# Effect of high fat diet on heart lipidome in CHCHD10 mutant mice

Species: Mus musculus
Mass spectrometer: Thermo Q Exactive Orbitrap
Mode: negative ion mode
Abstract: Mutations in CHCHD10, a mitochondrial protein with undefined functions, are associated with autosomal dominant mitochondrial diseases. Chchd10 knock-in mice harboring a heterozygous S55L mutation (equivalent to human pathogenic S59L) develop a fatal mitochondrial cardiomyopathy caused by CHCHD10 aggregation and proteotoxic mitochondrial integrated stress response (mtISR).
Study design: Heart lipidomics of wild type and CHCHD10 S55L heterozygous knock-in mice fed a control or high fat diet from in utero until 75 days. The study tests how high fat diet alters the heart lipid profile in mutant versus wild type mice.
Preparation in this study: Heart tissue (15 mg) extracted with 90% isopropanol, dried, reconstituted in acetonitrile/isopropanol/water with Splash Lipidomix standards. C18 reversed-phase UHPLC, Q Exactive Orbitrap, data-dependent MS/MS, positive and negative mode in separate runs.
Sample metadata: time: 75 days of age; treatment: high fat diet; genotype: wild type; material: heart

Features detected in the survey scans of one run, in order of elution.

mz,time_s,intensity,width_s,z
699.6167,1369,6.2e4,10,-
707.0494,1370,6.1e4,10,-
473.2824,1371,2.1e5,23,-
1448.5138,1371,1.2e5,7,1
581.5261,1371,9.9e4,21,-
1451.3953,1371,9.2e4,7,1
851.4824,1371,7.4e4,6,-
766.6931,1371,6.7e4,8,-
737.4946,1372,7.4e5,8,2
1455.9715,1372,6.3e5,10,1
694.9953,1372,4.5e5,307,-
833.4730,1372,3.4e5,22,1
1452.1794,1372,3.1e5,21,-
362.7490,1372,2.7e5,12,-
1449.7357,1372,2.6e5,10,-
1451.8339,1372,2.4e5,8,-
1039.7944,1372,1.9e5,12,-
1449.6830,1372,1.5e5,7,-
1452.2332,1372,1.2e5,22,-
481.3322,1372,1.2e5,24,-
1450.2746,1372,1.1e5,13,-
363.0013,1372,1.0e5,22,-
1488.9309,1372,8.8e4,8,1
362.6228,1372,7.9e4,8,-
365.7271,1372,6.2e4,7,-
610.5614,1372,5.5e4,20,-
801.8076,1373,2.0e5,9,1
1478.1988,1373,1.7e5,18,-
369.0013,1373,1.4e5,10,-
1476.2436,1373,1.4e5,9,-
1477.8439,1373,1.3e5,5,-
369.2524,1373,1.3e5,10,-
1566.9645,1373,1.2e5,58,-
859.4893,1373,1.2e5,13,-
917.8904,1373,8.8e4,7,1
1548.8931,1373,6.8e4,17,-
1477.4552,1373,6.7e4,10,3
1185.7352,1373,6.5e4,9,-
692.0015,1374,7.3e5,311,-
1481.9796,1374,3.1e5,12,1
697.6547,1374,2.8e5,7,1
740.6774,1374,1.2e5,7,-
689.0056,1374,1.2e5,116,-
725.6417,1374,6.0e4,8,-
293.1763,1376,4.6e5,192,-
1431.9718,1376,3.0e5,11,1
695.9953,1376,1.9e5,72,1
236.1055,1376,1.3e5,124,-
1266.9844,1376,1.3e5,39,-
309.1711,1376,6.2e4,130,-
582.5297,1376,5.6e4,13,-
708.6515,1377,5.2e5,9,1
1465.9702,1377,5.0e5,251,-
775.5564,1377,6.4e4,12,-
297.2437,1377,5.9e4,122,-
691.0021,1378,6.0e5,313,-
1528.0195,1378,5.8e5,16,1
1437.9792,1378,4.9e5,12,1
1466.9981,1378,2.4e5,11,-
221.1548,1378,1.1e5,106,-
1449.1576,1378,8.9e4,15,-
1407.9718,1379,6.2e5,11,1
1434.9913,1379,3.0e5,15,-
690.0059,1379,1.9e5,309,-
1373.9515,1379,1.2e5,11,1
1490.0151,1379,8.8e4,11,1
635.8821,1379,6.8e4,5,-
873.8633,1380,6.4e4,8,-
1457.9831,1381,7.0e5,18,1
1224.8935,1381,1.8e5,11,1
1452.7541,1381,6.4e4,9,2
1198.8776,1383,3.4e5,11,1
1451.8431,1383,1.4e5,9,1
453.2874,1383,1.2e5,40,1
363.2534,1383,8.0e4,12,-
407.2817,1383,7.3e4,41,-
380.2725,1383,7.2e4,268,-
1433.9866,1384,3.7e5,16,-
725.9961,1384,3.2e5,8,-
739.0039,1384,1.7e5,8,2
726.4984,1384,1.3e5,9,-
1041.8104,1384,6.7e4,6,-
1490.9463,1384,6.5e4,6,-
794.6222,1385,6.8e5,11,1
1453.1493,1385,1.7e5,12,-
369.5054,1385,5.5e4,11,-
1242.9047,1386,2.0e5,8,1
1530.0358,1386,1.6e5,26,1
722.6670,1386,1.5e5,8,1
1479.1686,1386,1.1e5,9,-
1510.0132,1386,9.1e4,13,1
793.6150,1386,6.7e4,7,-
710.6673,1386,5.9e4,6,-
1466.0125,1387,6.2e5,9,1
1413.9841,1387,1.0e5,11,1
299.2593,1387,6.2e4,131,-
1439.9989,1388,2.6e5,14,1
1459.9989,1390,6.5e5,18,1
1409.9830,1390,3.5e5,21,1
1100.8272,1390,2.4e5,11,1
1492.0296,1390,1.9e5,9,1
847.6610,1390,9.1e4,8,1
680.6548,1390,6.9e4,8,1
843.8545,1391,1.3e5,12,1
1436.0032,1393,6.1e5,13,1
1375.9623,1393,7.7e4,14,1
1167.9526,1393,7.2e4,12,1
1507.0446,1396,7.4e5,13,1
1486.0121,1396,6.9e5,21,1
1076.8271,1396,1.6e5,11,1
768.7093,1396,7.5e4,11,1
724.6830,1396,6.5e4,9,1
915.9131,1396,6.3e4,8,1
1226.9104,1398,3.8e5,10,1
1465.9715,1398,3.3e5,277,-
1512.0317,1398,1.7e5,12,1
1462.0137,1399,3.4e5,23,1
1442.0140,1399,1.7e5,12,1
1469.0290,1399,1.3e5,21,1
1415.9989,1399,8.9e4,11,1
1532.0531,1399,5.7e4,14,1
1052.8277,1400,1.2e5,11,1
633.8862,1400,8.6e4,46,-
634.8822,1401,1.6e5,61,1
1494.0404,1401,8.6e4,23,1
1102.8374,1401,7.4e4,21,1
1438.0155,1403,3.8e5,19,1
881.4784,1403,5.9e4,8,1
1465.0377,1404,1.6e5,11,-
1490.0417,1404,1.2e5,22,-
1169.9698,1404,1.1e5,12,1
1483.0421,1405,5.3e5,24,1
885.9020,1405,9.8e4,10,1
1128.8598,1405,9.3e4,13,1
632.8870,1406,7.6e4,43,-
1515.0569,1406,6.9e4,18,1
1509.0632,1410,1.7e5,16,1
1418.0139,1410,9.1e4,12,1
602.8924,1410,8.7e4,61,1
1466.0428,1411,7.6e4,14,1
1171.9835,1411,7.4e4,19,1
1104.8589,1411,6.8e4,12,1
885.5516,1412,7.3e4,25,1
1054.8433,1412,6.2e4,13,1
793.5600,1412,5.5e4,23,1
862.6861,1413,2.8e5,11,1
796.7413,1413,5.9e4,10,1
752.7149,1413,5.7e4,8,1
297.1535,1415,2.8e5,269,-
1434.0403,1416,6.8e4,11,-
1080.8594,1416,5.7e4,12,1
848.7732,1417,9.7e4,13,1
1459.0497,1418,2.1e5,20,1
1485.0692,1418,9.9e4,11,-
927.9499,1418,9.3e4,10,1
874.7889,1418,9.0e4,11,1
909.5106,1418,5.6e4,7,-
265.1483,1419,1.3e5,84,-
339.2004,1421,6.2e5,274,1
231.9319,1421,2.6e5,98,-
312.1728,1422,1.6e5,251,-
794.6237,1427,1.0e5,12,-
1418.1057,1433,1.0e5,13,1
876.8046,1434,8.7e4,14,1
902.8206,1434,8.4e4,11,1
1486.1677,1450,1.7e5,12,1
904.8362,1450,9.5e4,13,1
930.8523,1450,8.2e4,11,1
723.4803,1453,9.0e4,8,2
736.0460,1453,6.9e4,93,-
932.8677,1468,7.1e4,12,1
734.0491,1471,6.1e4,101,-
735.0451,1472,1.4e5,95,-
737.0436,1472,5.5e4,82,1
1466.9744,1476,1.1e5,280,-
377.2734,1476,7.4e4,146,-
733.0507,1476,6.1e4,73,-
792.5558,1490,7.2e5,5,1
774.5459,1490,6.8e5,5,1
830.5939,1490,6.4e5,5,1
832.6088,1490,5.9e5,5,1
854.5936,1490,5.3e5,5,1
804.5781,1490,3.7e5,5,1
878.5938,1490,3.5e5,5,1
750.5462,1490,3.4e5,5,1
742.5412,1490,3.4e5,5,1
776.5603,1490,2.7e5,5,1
880.6082,1490,2.4e5,5,1
746.5150,1490,2.4e5,5,1
885.5519,1490,2.2e5,5,1
1185.7381,1490,2.1e5,5,1
748.5285,1490,1.6e5,5,-
764.5254,1490,1.5e5,5,1
778.5766,1490,1.4e5,8,-
826.5629,1490,1.2e5,5,1
802.5655,1490,1.2e5,5,1
850.5628,1490,1.2e5,5,1
834.5313,1490,1.0e5,5,1
762.5099,1490,9.9e4,5,1
772.5309,1490,9.6e4,5,-
